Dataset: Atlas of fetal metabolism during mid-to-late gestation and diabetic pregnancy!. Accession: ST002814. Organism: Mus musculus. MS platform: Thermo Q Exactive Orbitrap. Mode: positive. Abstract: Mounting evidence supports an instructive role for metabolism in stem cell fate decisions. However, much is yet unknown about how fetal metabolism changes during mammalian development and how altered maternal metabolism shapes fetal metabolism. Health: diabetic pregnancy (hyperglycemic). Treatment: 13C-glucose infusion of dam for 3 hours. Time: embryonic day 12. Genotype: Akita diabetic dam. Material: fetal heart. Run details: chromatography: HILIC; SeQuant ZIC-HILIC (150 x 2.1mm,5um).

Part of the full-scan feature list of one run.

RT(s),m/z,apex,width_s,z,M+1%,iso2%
269,171.0996,1.6e4,36,-,-,-
269,177.0856,1.6e4,29,-,-,-
269,444.2685,1.3e4,19,-,-,-
269,432.1780,1.0e4,26,-,-,-
273,154.9897,1.6e5,13,-,-,-
273,204.1322,1.2e5,35,-,-,-
273,200.1753,1.1e5,19,-,-,-
273,132.1169,8.3e4,32,-,-,-
273,204.1035,5.1e4,26,-,-,-
273,198.0868,5.0e4,29,-,-,-
273,107.9669,4.6e4,29,-,-,-
273,204.1621,3.1e4,16,-,-,-
273,132.0784,2.3e4,26,-,-,-
273,208.1332,1.8e4,26,-,-,-
273,131.9807,1.3e4,29,-,-,-
276,204.0916,1.2e5,32,-,-,-
276,187.1072,1.2e5,35,1,17,-
276,132.0846,1.2e5,29,-,-,-
276,342.3101,7.0e4,26,1,25,-
276,319.0534,6.8e4,32,-,-,-
276,204.1433,6.5e4,16,-,-,-
276,205.1202,5.9e4,25,-,-,-
276,102.0663,4.8e4,26,-,-,-
276,204.1067,4.4e4,29,-,-,-
276,204.0992,4.0e4,19,-,-,-
276,132.0891,3.3e4,42,-,-,-
276,350.1910,2.7e4,26,-,-,-
276,409.0671,2.5e4,32,-,-,-
276,126.0773,2.2e4,22,-,-,-
276,244.0888,2.0e4,32,-,-,-
276,204.3552,1.9e4,25,-,-,-
276,115.0866,1.8e4,13,-,-,-
276,256.0959,1.8e4,26,-,-,-
276,216.0859,1.8e4,29,-,-,-
276,132.2229,1.6e4,26,-,-,-
276,279.1005,1.4e4,96,-,-,-
276,192.9439,1.4e4,13,-,-,-
279,370.2323,1.3e5,39,1,21,-
279,164.0913,9.0e4,39,-,-,-
279,280.1380,7.4e4,32,-,-,-
279,146.0808,6.0e4,42,-,-,-
279,85.0279,5.8e4,22,-,-,-
279,190.0818,3.4e4,19,-,-,-
279,530.1402,2.3e4,25,-,-,-
279,413.3723,2.2e4,35,-,-,-
279,152.0702,2.0e4,39,-,-,-
279,225.1225,1.4e4,52,-,-,-
279,174.1273,1.2e4,29,-,-,-
279,75.1335,1.1e4,29,-,-,-
282,747.2687,1.6e5,42,1,44,-
282,204.1531,1.3e5,13,1,10,-
282,204.1365,5.5e4,29,-,-,-
282,132.1083,4.7e4,29,-,-,-
282,167.0909,4.3e4,22,-,-,-
282,514.3103,4.0e4,29,-,-,-
282,118.0664,3.7e4,61,-,-,-
282,259.1028,3.7e4,32,-,-,-
282,204.0956,2.5e4,25,-,-,-
282,204.1466,2.5e4,22,-,-,-
282,194.0976,1.9e4,71,-,-,-
282,320.1805,1.6e4,16,-,-,-
282,242.0821,1.6e4,32,-,-,-
282,190.1172,1.3e4,16,-,-,-
282,191.1274,1.2e4,39,-,-,-
285,445.1633,1.3e5,128,1,23,-
285,204.0876,8.1e4,16,-,-,-
285,150.0765,4.1e4,35,-,-,-
285,286.0959,4.1e4,16,-,-,-
285,132.1103,3.3e4,45,-,-,-
285,145.0491,3.2e4,39,-,-,-
285,118.1883,3.2e4,32,-,-,-
285,491.2519,3.1e4,16,-,-,-
285,127.1229,3.0e4,19,-,-,-
285,286.1581,2.9e4,25,-,-,-
285,262.1278,2.8e4,29,-,-,-
285,117.1388,2.3e4,16,-,-,-
285,178.0350,1.6e4,80,-,-,-
285,299.1703,1.5e4,19,-,-,-
285,185.1167,1.5e4,32,-,-,-
285,238.1794,1.4e4,67,-,-,-
285,202.1182,1.3e4,22,-,-,-
285,198.1232,1.3e4,84,-,-,-
289,189.0864,1.7e5,32,1,14,-
289,118.0530,1.4e5,12,-,-,-
289,119.0833,1.4e5,32,-,-,-
289,118.1203,1.4e5,26,-,-,-
289,204.1329,1.4e5,26,-,-,-
289,186.1596,1.2e5,22,-,-,-
289,186.1120,1.1e5,35,-,-,-
289,118.0798,9.4e4,29,-,-,-
289,118.0918,8.5e4,35,-,-,-
289,150.0373,8.5e4,22,-,-,-
289,209.0681,7.3e4,78,-,-,-
289,118.1044,6.1e4,35,-,-,-
289,392.1467,5.6e4,35,-,-,-
289,150.1068,5.0e4,22,-,-,-
289,204.1994,4.9e4,22,-,-,-
289,204.0831,4.1e4,32,-,-,-
289,211.0681,3.0e4,16,-,-,-
289,674.2112,2.6e4,32,-,-,-
289,204.0476,2.5e4,26,-,-,-
289,251.0536,2.4e4,84,-,-,-
292,104.0530,1.4e5,26,-,-,-
292,204.1564,8.2e4,39,-,-,-
292,217.1175,8.0e4,42,-,-,-
292,140.0339,4.9e4,42,-,-,-
292,194.0217,4.7e4,16,-,-,-
292,132.0813,4.3e4,58,-,-,-
292,151.0552,3.9e4,29,-,-,-
292,388.1886,3.5e4,26,-,-,-
292,657.2001,3.5e4,99,1,63,-
292,235.1643,3.2e4,22,-,-,-
292,155.0446,3.0e4,38,-,-,-
292,191.1021,2.7e4,38,-,-,-
292,159.0760,2.6e4,38,-,-,-
292,176.1390,2.1e4,19,-,-,-
292,414.1289,1.8e4,32,-,-,-
292,225.0974,1.4e4,26,-,-,-
295,118.0514,1.4e5,38,-,-,-
295,765.2252,1.1e5,22,1,61,-
295,118.1028,1.1e5,19,1,15,-
295,151.0575,8.8e4,23,-,-,-
295,291.0688,8.1e4,16,-,-,-
295,118.0970,5.6e4,35,-,-,-
295,150.0085,5.0e4,35,-,-,-
295,117.9838,4.2e4,19,-,-,-
295,102.0551,3.5e4,41,-,-,-
295,141.0291,3.4e4,32,-,-,-
295,150.0825,2.9e4,19,-,-,-
295,307.0427,2.7e4,16,-,-,-
295,90.0916,2.4e4,201,-,-,-
295,192.0238,2.2e4,16,-,-,-
295,172.0600,2.1e4,19,-,-,-
295,827.2617,2.0e4,32,-,-,-
298,269.0870,1.2e5,35,1,16,-
298,119.0160,9.9e4,19,-,-,-
298,243.0523,8.0e4,16,-,-,-
298,136.0423,7.8e4,19,-,-,-
298,820.2651,4.0e4,13,1,53,-
298,249.0602,2.9e4,13,-,-,-
298,227.0631,2.9e4,23,-,-,-
298,106.0500,2.8e4,22,-,-,-
298,274.1751,2.7e4,93,-,-,-
298,248.1620,2.2e4,16,-,-,-
298,323.1373,1.6e4,16,-,-,-
298,719.2359,1.4e4,45,-,-,-
298,325.1422,1.4e4,39,-,-,-
302,118.0986,1.2e5,26,1,15,-
302,118.0948,9.3e4,29,-,-,-
302,118.0772,8.6e4,16,-,-,-
302,409.1855,8.4e4,16,-,-,-
302,154.0718,8.0e4,38,-,-,-
302,144.0804,6.0e4,26,-,-,-
302,176.1277,5.9e4,45,-,-,-
302,456.1022,5.8e4,45,-,-,-
302,230.1489,4.1e4,20,-,-,-
302,173.1280,3.5e4,58,-,-,-
302,375.2011,3.1e4,13,-,-,-
302,227.1132,2.5e4,45,-,-,-
302,170.0595,2.5e4,26,-,-,-
302,184.0600,2.1e4,74,-,-,-
302,308.1593,2.1e4,13,-,-,-
302,150.0438,2.0e4,13,-,-,-
302,129.0657,2.0e4,147,-,-,-
302,248.1122,1.7e4,25,-,-,-
302,266.0874,1.5e4,32,-,-,-
302,338.3405,1.5e4,35,-,-,-
305,132.0653,1.2e5,29,-,-,-
305,114.0550,1.1e5,29,-,-,-
305,146.0596,8.6e4,29,-,-,-
305,328.2041,3.5e4,35,-,-,-
305,473.1763,2.6e4,13,-,-,-
305,226.1066,1.7e4,73,-,-,-
305,184.1327,1.5e4,19,-,-,-
305,158.0961,1.2e4,25,-,-,-
308,245.0153,1.1e5,41,-,-,-
308,382.1991,8.3e4,115,-,-,-
308,201.0405,5.2e4,22,-,-,-
308,159.0912,4.0e4,32,-,-,-
308,467.0416,2.7e4,32,-,-,-
308,543.2330,2.7e4,16,-,-,-
308,212.1179,2.6e4,48,-,-,-
308,410.1226,2.4e4,16,-,-,-
308,206.0941,2.3e4,23,-,-,-
308,205.0650,2.1e4,16,-,-,-
308,185.0552,2.0e4,13,-,-,-
308,186.1233,1.8e4,166,-,-,-
308,420.1962,1.7e4,35,-,-,-
308,897.4441,1.4e4,26,-,-,-
308,232.1173,1.4e4,70,-,-,-
308,224.0910,1.3e4,32,-,-,-
308,401.1939,1.3e4,22,-,-,-
308,201.1116,1.2e4,44,-,-,-
311,157.0604,1.2e5,29,-,-,-
311,213.1226,1.2e5,77,-,-,-
311,160.0600,8.4e4,29,-,-,-
311,184.0711,6.4e4,29,-,-,-
311,618.1806,5.2e4,128,-,-,-
311,450.0947,4.6e4,28,-,-,-
311,194.0477,4.1e4,45,-,-,-
311,667.0861,4.0e4,28,-,-,-
311,261.0837,3.9e4,22,-,-,-
311,212.0727,3.9e4,29,-,-,-
311,512.0976,3.8e4,35,-,-,-
311,244.1171,2.8e4,86,-,-,-
311,322.0514,2.8e4,19,-,-,-
311,483.1177,2.2e4,16,-,-,-
311,527.0514,1.9e4,19,-,-,-
311,243.1366,1.9e4,35,-,-,-
311,336.0865,1.8e4,13,-,-,-
311,310.1485,1.7e4,16,-,-,-
311,199.0630,1.7e4,16,-,-,-
311,836.2048,1.6e4,13,-,-,-
311,428.0794,1.6e4,16,-,-,-
311,182.0478,1.6e4,19,-,-,-
311,814.2235,1.6e4,32,-,-,-
311,393.1383,1.5e4,32,-,-,-
311,208.0915,1.5e4,13,-,-,-
311,238.1066,1.3e4,19,-,-,-
314,645.1044,1.7e5,22,1,19,-
314,239.0073,1.5e5,28,-,-,-
314,445.0595,1.4e5,28,1,14,-
314,656.1462,8.8e4,28,1,22,-
314,623.1236,7.7e4,19,-,-,-
314,412.1386,7.2e4,22,-,-,-
314,261.1435,7.1e4,38,-,-,-
314,119.0702,6.9e4,22,-,-,-
314,501.0547,5.8e4,19,-,-,-
314,634.1657,5.6e4,22,-,-,-
314,431.0631,5.4e4,22,-,-,-
314,418.1628,5.0e4,29,-,-,-
314,147.0760,4.8e4,35,-,-,-
314,308.0900,4.7e4,25,-,-,-
314,439.0524,4.6e4,22,-,-,-
314,162.1120,4.6e4,35,-,-,-
314,231.0968,4.5e4,25,-,-,-
314,409.0817,4.0e4,16,-,-,-
314,327.0068,3.9e4,73,-,-,-
314,295.1278,3.8e4,25,-,-,-
314,101.0599,3.8e4,22,-,-,-
314,382.0913,3.4e4,22,-,-,-
314,82.9891,3.0e4,22,-,-,-
314,246.1094,3.0e4,16,-,-,-
314,631.1082,3.0e4,16,-,-,-
314,515.2022,2.8e4,19,-,-,-
314,165.0307,2.7e4,25,-,-,-
314,244.0743,2.7e4,19,-,-,-
314,538.0941,2.6e4,35,-,-,-
314,653.0896,2.4e4,16,-,-,-
314,854.1740,2.1e4,19,-,-,-
314,639.0877,2.0e4,16,-,-,-
314,74.0969,1.9e4,204,-,-,-
314,509.0406,1.9e4,19,-,-,-
314,215.1021,1.7e4,48,-,-,-
314,808.5801,1.6e4,25,-,-,-
314,156.1015,1.6e4,51,-,-,-
314,135.0663,1.6e4,96,-,-,-
314,167.0447,1.4e4,45,-,-,-
318,212.0607,1.1e5,48,-,-,-
318,232.0937,1.1e5,16,-,-,-
318,279.0286,1.1e5,22,-,-,-
318,201.0816,4.0e4,16,-,-,-
318,406.1805,2.3e4,38,-,-,-
318,320.1094,2.2e4,13,-,-,-
318,264.0599,2.1e4,29,-,-,-
318,856.1872,1.7e4,13,-,-,-
321,444.1362,1.7e5,19,1,16,-
321,212.1265,1.1e5,22,-,-,-
321,348.1406,9.9e4,19,-,-,-
321,301.0103,5.3e4,35,-,-,-
321,342.2009,3.2e4,154,-,-,-
321,645.2074,3.2e4,28,-,-,-
321,380.1901,2.6e4,154,-,-,-
321,437.0414,2.1e4,22,-,-,-
321,260.0691,1.8e4,16,-,-,-
321,215.1384,1.6e4,44,-,-,-
321,249.0298,1.5e4,29,-,-,-
324,175.0709,1.7e5,22,1,15,-
324,214.0983,1.6e5,60,-,-,-
324,282.0823,9.6e4,22,1,14,-
324,212.1111,6.9e4,35,-,-,-
324,258.1188,5.9e4,25,-,-,-
324,278.1226,4.5e4,22,-,-,-
324,276.1949,4.5e4,255,-,-,-
324,529.2175,4.2e4,16,-,-,-
324,201.0631,4.2e4,19,-,-,-
324,238.1276,3.7e4,25,-,-,-
324,359.1834,3.6e4,22,-,-,-
324,154.0439,3.4e4,96,-,-,-
324,158.0444,3.2e4,19,-,-,-
324,266.1225,3.1e4,35,-,-,-
324,196.0799,2.5e4,80,-,-,-
324,168.0684,2.1e4,157,-,-,-
324,466.1181,1.7e4,16,-,-,-
324,284.1425,1.6e4,16,-,-,-
324,162.0214,1.4e4,28,-,-,-
324,218.1017,1.4e4,48,-,-,-
324,217.1791,1.3e4,41,-,-,-
324,271.1281,1.2e4,19,-,-,-
327,212.0838,1.6e5,67,-,-,-
327,224.1121,1.4e5,32,-,-,-
327,330.1299,1.0e5,16,-,-,-
327,455.1789,9.1e4,22,1,22,-
327,222.0964,7.5e4,35,-,-,-
327,210.0425,5.4e4,22,-,-,-
327,396.1071,5.4e4,16,-,-,-
327,212.0778,4.5e4,51,-,-,-
327,188.0912,4.4e4,32,-,-,-
327,614.1792,4.0e4,73,1,41,-
327,277.0843,4.0e4,22,-,-,-
327,212.1081,3.8e4,16,-,-,-
327,206.1383,3.2e4,28,-,-,-
327,589.2179,2.7e4,19,-,-,-
327,312.1642,2.7e4,19,-,-,-
327,292.1494,2.7e4,13,-,-,-
327,422.1036,2.3e4,13,-,-,-
327,100.1123,1.9e4,77,-,-,-
327,186.0757,1.4e4,16,-,-,-
327,198.1231,1.4e4,32,-,-,-
327,129.1021,1.1e4,16,-,-,-
327,151.0862,1.0e4,16,-,-,-
330,212.0862,1.6e5,54,-,-,-
330,356.2165,1.1e5,22,1,18,-
330,118.0499,6.4e4,22,-,-,-
330,204.0861,6.1e4,35,-,-,-
330,118.1209,5.7e4,51,-,-,-
330,487.1765,4.7e4,16,-,-,-
330,218.1131,4.6e4,25,-,-,-
330,212.0534,4.1e4,41,-,-,-
330,187.0708,3.3e4,25,-,-,-
330,100.0395,3.0e4,28,-,-,-
330,155.0099,2.0e4,19,-,-,-
330,197.0529,1.9e4,16,-,-,-
330,127.0500,1.8e4,19,-,-,-
330,383.2031,1.7e4,32,-,-,-
330,399.3568,1.7e4,19,-,-,-
330,157.1219,1.7e4,35,-,-,-
330,104.0589,1.1e4,19,-,-,-
333,212.1051,1.3e5,25,-,-,-
333,400.1135,1.1e5,25,1,20,-
333,217.0674,7.6e4,25,-,-,-
333,358.1053,4.7e4,22,-,-,-
333,288.2020,4.1e4,32,-,-,-
333,177.0865,3.0e4,28,-,-,-
333,500.2948,2.1e4,19,-,-,-
333,376.1158,2.0e4,29,-,-,-
333,245.0760,2.0e4,19,-,-,-
333,164.0734,1.9e4,13,-,-,-
333,196.0963,1.8e4,38,-,-,-
333,119.0921,1.7e4,22,-,-,-
333,282.0481,1.3e4,13,-,-,-
336,194.1018,1.8e5,22,-,-,-
336,341.1727,1.3e5,19,1,12,-
336,282.1187,1.2e5,25,-,-,-
336,267.0577,9.1e4,26,-,-,-
336,266.0737,5.5e4,22,-,-,-
336,269.1345,4.8e4,19,-,-,-
336,255.1191,3.1e4,16,-,-,-
336,244.0787,2.9e4,32,-,-,-
336,482.1533,2.6e4,25,-,-,-
336,164.0664,2.6e4,70,-,-,-
336,84.0812,2.4e4,25,-,-,-
336,422.1808,2.2e4,19,-,-,-
336,286.1134,2.1e4,31,-,-,-
336,274.1752,2.1e4,19,-,-,-
336,212.0482,2.1e4,16,-,-,-
336,281.1343,2.1e4,19,-,-,-
336,174.9973,2.0e4,22,-,-,-
336,477.1608,1.7e4,29,-,-,-
336,719.2367,1.5e4,22,-,-,-
336,180.0440,1.4e4,42,-,-,-
336,384.1782,1.2e4,16,-,-,-
340,190.0120,3.3e4,29,-,-,-
340,167.0910,2.9e4,19,-,-,-
340,478.1454,2.4e4,19,-,-,-
340,162.0497,2.4e4,16,-,-,-
340,235.0919,2.2e4,35,-,-,-
340,448.0842,2.2e4,26,-,-,-
340,256.0580,1.9e4,22,-,-,-
340,373.1363,1.7e4,28,-,-,-
343,70.0656,1.6e5,10,-,-,-
343,185.1643,1.3e5,32,1,13,-
343,244.1280,5.7e4,26,-,-,-
343,786.1610,5.6e4,29,1,37,-
343,203.1020,5.1e4,42,-,-,-
343,257.0733,4.4e4,32,-,-,-
343,216.1224,3.4e4,35,-,-,-
343,171.0889,1.9e4,16,-,-,-
343,246.0944,1.8e4,48,-,-,-
343,181.0490,1.3e4,22,-,-,-
346,267.1190,9.7e4,19,-,-,-
346,174.0381,9.6e4,26,-,-,-
346,203.1385,5.1e4,32,-,-,-
346,381.1787,2.3e4,29,-,-,-
346,457.1094,1.8e4,19,-,-,-
346,273.0472,1.8e4,19,-,-,-
346,245.1487,1.7e4,44,-,-,-
346,284.2937,1.2e4,29,-,-,-
349,116.0773,1.2e5,10,-,-,-
349,155.0423,2.4e4,22,-,-,-
